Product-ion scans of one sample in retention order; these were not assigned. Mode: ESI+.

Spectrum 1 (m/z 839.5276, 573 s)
115.117	14
150.048	12
231.214	12
313.273	25
325.233	12
331.128	12
337.167	12
360.164	12
361.200	13
402.319	12
498.902	12
519.289	13
521.309	18
545.298	16
576.321	12
609.099	14
611.097	13
807.513	12
807.670	12
819.525	13
835.555	14
836.163	14
836.521	19
837.153	39
837.320	18
837.406	24
837.464	19
837.543	37
837.679	12
839.529	100

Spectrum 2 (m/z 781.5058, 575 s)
185.045	3
285.242	3
301.089	3
315.107	3
371.168	2
373.113	3
385.179	2
443.195	3
469.273	6
470.278	3
471.288	2
497.302	2
541.296	5
542.305	2
602.534	5
603.460	3
603.533	6
612.386	4
651.405	2
653.426	4
693.419	21
694.420	9
695.431	3
760.535	2
763.495	7
764.503	5
768.564	2
769.561	3
777.422	3
778.449	5
778.559	5
779.283	2
779.472	5
779.495	4
779.571	6
781.505	100

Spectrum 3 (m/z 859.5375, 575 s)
157.114	5
167.094	4
189.087	4
189.171	4
220.063	4
231.099	4
313.246	4
314.184	4
316.223	4
329.193	4
334.155	4
342.244	4
384.075	4
459.258	7
460.105	4
487.289	5
495.741	4
517.316	4
543.273	4
546.311	6
635.267	4
688.415	5
786.749	4
788.476	6
789.512	7
838.473	5
845.349	5
855.523	6
856.534	11
857.274	4
857.427	6
857.514	4
857.561	6
859.538	100

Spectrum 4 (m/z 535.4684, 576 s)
109.066	12
111.112	7
128.063	7
129.031	10
129.072	7
137.059	7
140.040	6
142.938	9
151.080	8
182.117	13
219.818	7
264.268	29
277.147	7
282.283	8
295.150	7
301.025	7
327.689	7
343.029	7
350.243	7
438.369	9
439.520	7
456.266	9
462.203	8
481.252	7
488.192	11
489.200	9
490.188	8
491.183	12
518.091	7
519.405	8
520.512	20
521.523	7
532.404	8
533.391	9
533.442	7
535.467	100

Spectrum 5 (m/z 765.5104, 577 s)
163.148	1
205.197	1
211.204	2
219.172	1
285.242	1
286.248	1
311.258	5
312.258	1
314.278	1
319.220	1
335.255	1
420.334	1
462.378	1
469.276	9
470.281	3
495.290	1
522.601	1
537.169	1
537.303	3
538.304	1
585.448	7
586.459	2
587.460	2
603.463	3
604.463	2
747.495	1
748.511	1
761.237	1
761.447	5
762.015	1
762.204	1
762.260	1
762.453	7
763.217	3
763.491	10
765.512	100

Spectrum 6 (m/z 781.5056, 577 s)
264.265	8
277.217	10
282.278	16
283.280	8
285.241	12
301.087	10
313.274	13
340.285	9
365.226	11
373.110	25
385.183	11
464.371	8
469.277	31
470.369	9
471.213	8
536.250	9
541.300	23
584.530	18
585.527	10
597.372	9
602.536	21
603.545	9
611.374	15
612.380	18
621.469	12
644.377	13
693.417	65
694.425	13
763.492	17
764.502	14
778.442	12
778.558	13
779.390	10
779.491	25
779.549	9
781.501	100

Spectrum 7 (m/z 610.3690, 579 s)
95.904	3
97.018	3
108.079	3
119.081	4
141.050	3
148.119	4
185.157	4
187.151	3
194.105	3
262.252	3
278.212	3
304.299	100
305.301	41
306.255	4
306.305	8
308.223	3
313.179	5
332.060	4
338.290	6
342.329	3
368.224	3
495.360	4
506.382	5
507.382	5
540.438	3
550.254	4
576.378	8
606.272	3
606.364	3
607.296	5
607.417	5
608.204	4
608.289	5
608.358	13
608.491	6
610.370	56

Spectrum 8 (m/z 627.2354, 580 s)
161.043	6
254.217	6
271.022	7
274.246	6
279.182	6
316.092	9
316.149	6
316.299	11
318.316	10
324.271	47
328.187	8
345.093	7
372.360	6
386.670	6
387.261	6
459.208	8
460.217	8
494.183	9
495.190	14
511.195	7
514.370	6
531.232	9
539.187	8
567.214	51
568.215	26
569.218	28
570.214	8
578.220	6
580.371	6
592.287	12
605.218	6
624.282	7
624.372	10
625.381	11
625.456	7
627.235	100

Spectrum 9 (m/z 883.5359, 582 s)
135.126	3
141.050	3
155.063	3
257.216	3
318.056	3
328.284	3
347.085	5
401.244	4
405.137	4
441.241	4
455.298	4
494.559	3
500.192	3
522.600	3
542.435	3
549.345	3
558.436	3
579.331	3
595.495	3
603.296	17
605.295	8
656.348	3
683.366	12
711.368	4
792.622	3
813.433	3
849.239	4
879.595	4
880.427	6
880.504	4
881.204	3
881.265	3
881.334	4
881.490	5
881.562	7
883.539	100

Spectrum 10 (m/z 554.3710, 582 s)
142.938	5
152.088	6
165.050	6
189.089	8
214.155	6
220.140	7
232.123	7
236.087	5
252.111	7
265.014	8
285.229	6
311.172	5
316.107	6
342.366	6
413.279	6
414.006	6
414.712	8
461.344	6
534.160	8
535.145	6
538.192	6
543.872	6
547.415	7
549.755	7
551.358	17
551.439	8
551.908	6
552.101	10
552.357	8
552.452	9
554.371	100

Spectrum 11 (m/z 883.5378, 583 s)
226.949	1
257.216	1
347.091	1
411.246	1
519.442	1
560.281	1
603.295	9
604.302	2
605.307	1
683.362	3
684.363	1
686.383	1
687.391	1
721.484	2
722.475	1
816.526	1
833.534	1
879.514	2
880.393	1
880.458	2
880.534	2
880.578	2
881.328	1
881.407	1
881.428	1
881.469	2
881.545	3
881.599	1
883.539	100

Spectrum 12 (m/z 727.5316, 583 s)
157.119	5
159.115	6
183.170	6
242.206	5
244.211	6
245.154	5
265.137	5
278.155	5
285.240	6
313.240	5
335.258	12
357.269	5
374.194	5
381.292	5
386.340	7
406.449	6
418.363	6
426.372	7
441.325	5
490.192	5
502.099	7
525.680	6
564.477	6
577.491	6
626.390	6
642.487	7
693.400	5
707.506	6
709.593	6
724.308	6
724.408	9
724.458	5
725.169	6
725.463	7
725.509	14
727.528	100

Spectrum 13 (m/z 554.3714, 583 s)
101.010	8
120.077	8
121.086	7
139.076	7
146.110	7
179.109	10
182.019	10
187.042	9
192.009	9
219.149	8
224.142	11
246.074	8
253.207	12
267.010	8
267.166	13
277.044	7
308.041	8
370.714	7
412.024	12
416.867	8
418.043	14
430.112	7
459.439	8
474.656	8
531.000	10
543.385	8
547.401	9
551.355	24
551.473	10
551.894	7
552.104	14
552.523	12
552.609	10
554.372	100

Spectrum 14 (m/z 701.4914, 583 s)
115.034	14
223.132	12
248.199	13
254.090	13
257.213	35
305.172	27
324.264	17
337.275	17
339.276	13
356.295	18
358.311	20
361.235	23
362.235	30
363.302	15
365.251	17
390.342	17
394.319	12
405.449	35
425.137	15
426.332	14
519.440	13
533.379	13
539.123	19
575.400	14
602.356	13
633.484	14
658.328	21
697.412	14
697.542	22
698.382	15
698.470	18
698.528	22
699.327	14
699.399	24
699.487	28
701.488	100

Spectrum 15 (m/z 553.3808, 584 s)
95.048	7
135.098	7
142.939	9
188.105	6
190.019	9
198.060	6
201.170	6
202.125	7
204.096	8
220.031	6
240.153	7
251.152	7
254.144	8
282.240	6
285.240	7
291.193	6
331.277	6
337.237	6
395.245	7
406.963	7
412.025	8
472.002	8
525.292	6
533.180	7
533.457	8
542.902	6
546.302	7
550.622	10
551.347	25
551.480	10
553.380	100

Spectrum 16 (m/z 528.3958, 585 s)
105.077	11
133.093	10
145.099	15
157.169	10
201.158	12
257.228	12
276.167	17
276.260	12
285.142	10
291.883	12
341.203	13
356.134	11
375.307	12
381.284	12
381.425	11
392.369	12
397.206	11
417.969	11
449.427	11
457.428	10
463.141	12
479.176	12
481.344	11
485.378	12
486.233	12
495.347	11
503.723	10
512.381	11
521.857	11
524.594	11
525.284	24
525.533	11
525.603	17
526.282	11
526.544	11
528.392	100

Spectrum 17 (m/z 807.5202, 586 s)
313.272	7
469.274	7
495.293	4
497.307	20
498.311	10
499.314	6
505.274	4
533.256	5
549.255	5
550.270	4
596.343	4
638.398	4
640.410	4
686.531	4
719.450	4
736.580	4
803.209	4
803.402	5
803.476	5
804.161	6
804.362	5
804.465	12
804.664	4
805.172	7
805.291	10
805.388	5
805.500	92
807.521	100

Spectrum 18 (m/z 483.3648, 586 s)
107.086	6
111.115	6
172.167	6
179.111	5
193.152	6
226.253	7
247.099	6
253.070	6
254.128	6
270.243	6
296.241	7
322.118	5
330.220	6
330.922	6
344.667	12
370.074	8
374.660	7
381.206	8
387.400	6
389.385	6
406.156	6
415.113	5
431.136	6
447.425	6
449.437	8
450.237	6
467.399	6
467.429	6
479.398	6
480.549	23
481.265	37
481.349	10
481.470	6
481.502	7
481.558	25
483.365	100

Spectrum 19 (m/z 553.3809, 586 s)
111.115	4
134.967	5
163.090	4
171.059	6
190.018	4
243.170	4
252.203	6
256.137	4
273.119	4
342.152	5
395.082	4
401.154	4
411.759	4
416.044	4
458.462	4
482.392	4
493.440	5
519.473	4
527.989	5
528.983	4
529.990	5
533.851	5
536.499	4
537.490	4
543.389	6
544.397	6
550.622	9
551.234	4
551.291	5
551.351	14
551.632	6
551.810	4
553.382	100

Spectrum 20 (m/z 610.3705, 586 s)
125.011	5
132.085	4
223.168	4
257.212	5
302.280	12
303.292	4
304.075	4
304.300	100
305.303	15
306.306	6
307.323	5
308.142	4
313.274	8
329.247	6
329.273	4
338.279	5
345.181	4
360.266	5
363.222	4
395.320	5
465.787	5
469.428	4
472.897	5
488.250	5
529.347	4
535.278	5
539.310	5
572.185	5
595.424	7
607.359	9
607.412	6
607.460	8
608.218	5
608.329	10
608.457	8
610.372	42

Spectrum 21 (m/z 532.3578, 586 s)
89.081	9
142.942	14
149.099	9
190.009	10
193.191	8
201.124	9
210.885	9
222.093	9
259.207	9
273.142	14
276.151	13
280.257	14
289.159	12
318.787	9
329.244	9
347.307	9
354.273	8
380.464	10
395.234	10
398.901	9
400.429	9
449.810	10
454.359	9
485.378	10
492.216	9
496.034	12
496.220	11
497.471	9
521.858	11
529.359	10
529.393	20
529.817	20
530.257	15
530.317	15
530.394	25
532.356	100

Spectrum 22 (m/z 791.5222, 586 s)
149.062	9
177.029	9
242.103	8
262.141	9
313.274	12
335.251	10
359.160	13
380.292	9
393.129	14
440.384	11
444.390	9
454.367	12
462.366	9
465.392	9
466.412	14
482.400	13
483.385	12
483.417	9
485.416	12
487.309	10
495.291	11
495.449	9
496.285	11
501.193	9
537.302	9
539.324	9
558.341	8
569.148	12
571.142	13
629.487	10
727.534	9
788.450	15
789.164	10
789.257	11
789.501	34
791.518	100

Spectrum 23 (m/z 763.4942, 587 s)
285.245	2
311.258	2
317.207	7
407.280	2
422.375	2
438.369	2
440.392	2
469.278	13
470.279	4
497.299	2
516.208	2
535.285	5
536.289	2
537.315	2
559.431	2
585.454	2
586.451	2
587.458	2
603.461	2
605.481	4
662.340	2
663.346	2
730.473	2
759.211	2
759.415	3
760.431	5
760.548	2
760.585	3
761.155	2
761.364	3
761.444	9
761.535	5
761.688	2
763.494	100

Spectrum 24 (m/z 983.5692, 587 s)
141.064	11
162.146	10
181.115	10
191.042	10
195.160	12
202.080	10
222.960	11
319.285	9
377.245	10
411.238	10
412.215	12
413.181	11
415.308	10
561.250	10
593.854	10
626.415	10
638.442	10
640.450	10
659.351	9
668.359	10
674.309	10
679.327	19
681.344	20
684.373	9
705.360	13
734.518	10
822.528	12
924.245	12
979.409	10
979.475	11
981.238	12
981.433	16
981.556	10
981.606	9
981.679	11
983.563	100

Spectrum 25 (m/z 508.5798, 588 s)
144.080	8
177.116	7
185.027	8
199.016	9
207.138	7
211.110	8
223.026	7
234.183	7
263.148	6
282.196	6
300.121	7
321.315	7
326.106	6
329.320	6
361.188	7
374.814	6
384.263	6
405.370	6
411.379	6
438.048	6
443.162	6
460.754	7
468.269	7
468.450	6
491.201	6
492.428	8
505.211	6
505.354	10
505.413	13
508.581	100

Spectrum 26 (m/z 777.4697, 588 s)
119.085	10
148.109	10
158.074	10
179.106	10
182.139	10
183.943	9
272.094	9
307.067	9
330.292	10
331.180	12
422.379	10
424.398	11
426.340	12
437.343	12
440.386	10
442.910	11
448.385	15
468.379	13
469.283	24
472.380	13
480.390	13
510.328	11
559.346	10
571.768	11
603.444	10
613.476	10
653.386	10
655.511	22
656.522	17
693.411	11
773.548	13
774.433	17
774.542	18
775.458	100
775.554	23
777.468	96

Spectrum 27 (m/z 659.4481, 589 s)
154.095	6
159.062	6
163.085	6
166.087	6
202.060	7
272.751	6
316.299	11
317.302	8
318.311	14
319.373	8
321.316	7
324.262	14
325.271	7
332.223	6
351.294	7
355.307	29
358.304	15
361.270	6
372.241	7
396.362	6
523.377	7
539.402	6
632.782	6
640.158	6
654.350	6
655.481	6
656.255	7
656.323	11
656.374	7
656.426	6
656.479	9
657.248	9
657.360	19
657.406	10
657.453	20
659.447	100

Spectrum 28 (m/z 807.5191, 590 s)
195.184	3
226.951	2
243.080	3
314.212	2
314.285	4
331.191	3
335.255	3
361.235	2
363.251	6
433.122	3
469.287	7
495.300	2
497.305	18
498.306	4
499.435	2
506.398	2
550.281	2
551.278	3
600.438	3
637.349	4
719.450	3
804.298	4
804.450	8
804.626	2
805.149	4
805.362	3
805.500	71
807.521	100

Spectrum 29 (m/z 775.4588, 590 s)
133.105	7
147.117	7
160.124	7
193.161	7
211.029	9
258.026	8
268.175	8
276.207	8
279.191	7
286.128	8
291.156	7
305.148	7
313.272	9
360.315	13
361.139	7
395.137	7
422.378	11
442.140	8
450.410	14
468.377	8
474.384	8
540.331	8
604.522	7
652.376	7
655.513	39
656.506	9
674.513	7
688.471	7
772.389	13
772.490	12
773.193	8
773.297	7
773.420	7
773.487	15
773.534	25
775.460	100

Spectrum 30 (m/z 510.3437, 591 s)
107.088	5
115.100	6
125.132	6
127.033	5
131.094	7
153.168	6
165.165	5
172.117	5
212.225	6
213.177	6
307.297	5
346.217	7
405.274	8
434.465	5
441.451	7
442.295	6
451.779	6
459.449	7
466.334	6
467.268	8
467.305	5
474.040	5
480.265	6
484.291	5
499.292	5
499.372	5
507.265	6
507.317	10
507.415	6
507.800	6
508.011	5
508.159	5
508.269	6
508.433	9
508.579	100
510.344	36

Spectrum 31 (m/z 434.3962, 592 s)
73.967	7
105.071	6
128.061	7
135.050	7
143.040	7
161.020	7
174.099	7
176.109	6
184.887	7
193.155	5
239.063	8
252.870	5
274.041	6
285.102	5
307.151	6
307.695	8
315.841	7
318.868	7
320.857	7
344.102	8
380.383	6
394.129	7
415.361	7
424.262	8
427.775	7
431.343	6
432.455	5
434.397	100

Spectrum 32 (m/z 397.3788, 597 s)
110.095	9
133.086	7
141.104	9
164.151	7
173.006	10
194.205	7
202.147	7
208.070	7
214.102	7
222.218	6
244.077	6
248.239	7
273.268	8
273.857	7
293.044	6
308.325	9
309.867	9
310.309	7
311.312	7
318.311	9
320.330	8
322.346	68
323.348	23
324.353	9
334.821	7
336.365	20
337.372	11
338.367	11
353.393	6
353.914	7
379.328	7
379.363	14
380.363	6
394.288	7
395.304	9
397.379	100

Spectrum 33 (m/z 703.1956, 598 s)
299.284	9
303.156	13
305.174	9
344.321	9
347.344	9
356.326	9
360.228	9
475.215	13
483.230	9
484.222	14
503.252	11
533.378	8
548.235	14
549.244	10
563.141	9
565.130	9
581.148	11
583.152	13
593.153	9
601.162	13
611.152	11
612.148	8
621.128	11
628.143	8
631.177	16
637.149	12
638.147	12
639.142	20
685.187	18
699.478	36
700.402	22
700.478	34
701.200	86
701.389	9
701.488	28
703.194	100

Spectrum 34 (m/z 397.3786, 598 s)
107.086	8
128.092	14
254.160	8
299.160	9
300.194	7
313.183	7
322.345	63
323.351	15
324.361	12
329.172	7
331.342	9
336.362	17
337.372	15
349.350	9
356.750	9
357.254	8
360.081	10
368.705	7
377.241	9
378.727	7
379.366	9
380.358	9
383.284	7
394.742	12
395.195	7
395.304	9
395.367	9
397.379	100

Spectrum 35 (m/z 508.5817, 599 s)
136.037	4
141.073	5
153.072	4
171.106	5
196.137	4
204.014	4
218.007	4
223.165	4
226.939	5
229.097	6
256.302	10
270.316	8
322.089	4
327.196	4
340.684	5
399.827	5
432.294	4
435.129	4
449.785	4
457.440	4
463.440	5
467.350	5
493.466	4
505.285	5
505.330	4
505.421	13
506.202	4
506.249	4
506.346	4
506.422	9
506.465	8
508.581	100

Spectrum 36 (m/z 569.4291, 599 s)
120.098	7
200.104	6
211.205	6
232.216	5
233.179	6
250.143	5
267.234	6
277.137	6
280.271	7
300.263	8
301.226	6
316.299	8
318.201	6
330.748	6
357.141	7
418.408	6
464.105	5
494.452	5
510.540	5
520.036	6
530.513	5
534.452	7
537.001	7
539.504	6
548.379	5
549.479	6
550.581	7
553.222	6
564.618	5
566.431	9
566.475	20
566.595	8
566.628	12
567.445	9
567.474	8
569.427	100

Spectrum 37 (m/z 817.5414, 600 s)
45.007	15
105.069	16
129.074	15
137.100	28
167.068	16
244.033	14
261.079	14
263.199	14
274.100	14
296.180	14
350.243	24
357.194	14
370.315	14
372.271	14
471.336	14
473.376	19
482.403	21
497.312	22
511.295	18
515.254	27
521.308	16
530.372	14
537.309	21
559.292	19
587.484	26
605.474	24
637.479	33
655.338	16
713.288	14
813.335	16
814.232	14
814.481	31
815.356	16
815.436	17
815.526	100
817.540	97

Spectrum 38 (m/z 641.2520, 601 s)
302.281	2
304.298	3
305.305	1
332.333	2
338.284	1
385.328	1
459.215	3
481.179	3
483.186	1
493.183	2
494.185	4
495.186	3
496.195	1
497.184	1
505.250	1
523.213	2
525.206	1
531.237	3
532.243	2
533.267	2
534.263	3
541.190	1
541.235	1
551.222	2
552.204	1
553.209	2
554.206	2
555.207	2
567.213	35
568.218	10
569.223	20
570.229	5
571.228	7
607.286	1
639.404	6
641.252	100

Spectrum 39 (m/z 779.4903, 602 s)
285.248	4
301.089	3
333.202	10
334.204	5
371.158	3
383.173	4
413.185	4
440.383	4
441.251	3
469.278	21
470.277	7
475.402	3
497.305	3
541.295	5
542.299	3
551.291	7
555.313	3
556.307	3
569.330	3
583.355	3
611.381	7
625.397	6
655.513	3
656.522	4
667.401	5
693.410	4
694.417	4
775.460	5
775.517	6
776.395	8
776.475	6
776.536	4
777.440	3
777.483	6
777.571	11
779.491	100

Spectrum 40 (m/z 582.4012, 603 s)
95.083	4
145.063	4
150.060	4
169.128	4
173.150	4
177.111	4
178.087	5
197.131	4
219.173	4
257.190	4
286.242	4
297.122	4
307.280	6
319.313	4
333.672	4
379.913	4
413.100	4
413.249	4
436.313	4
456.423	4
501.416	4
536.572	4
543.292	4
554.801	4
559.348	4
567.514	4
568.412	4
577.373	4
579.487	5
579.522	4
580.286	8
580.377	6
580.429	7
580.471	8
580.583	4
582.402	100

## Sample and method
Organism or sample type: Cyanobacteria
Acquired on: maXis
Preparation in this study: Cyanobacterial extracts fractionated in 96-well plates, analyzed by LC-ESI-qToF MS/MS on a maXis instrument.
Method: LC-ESI-qToF MS/MS, maXis
Data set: Cyanobacteria
MassIVE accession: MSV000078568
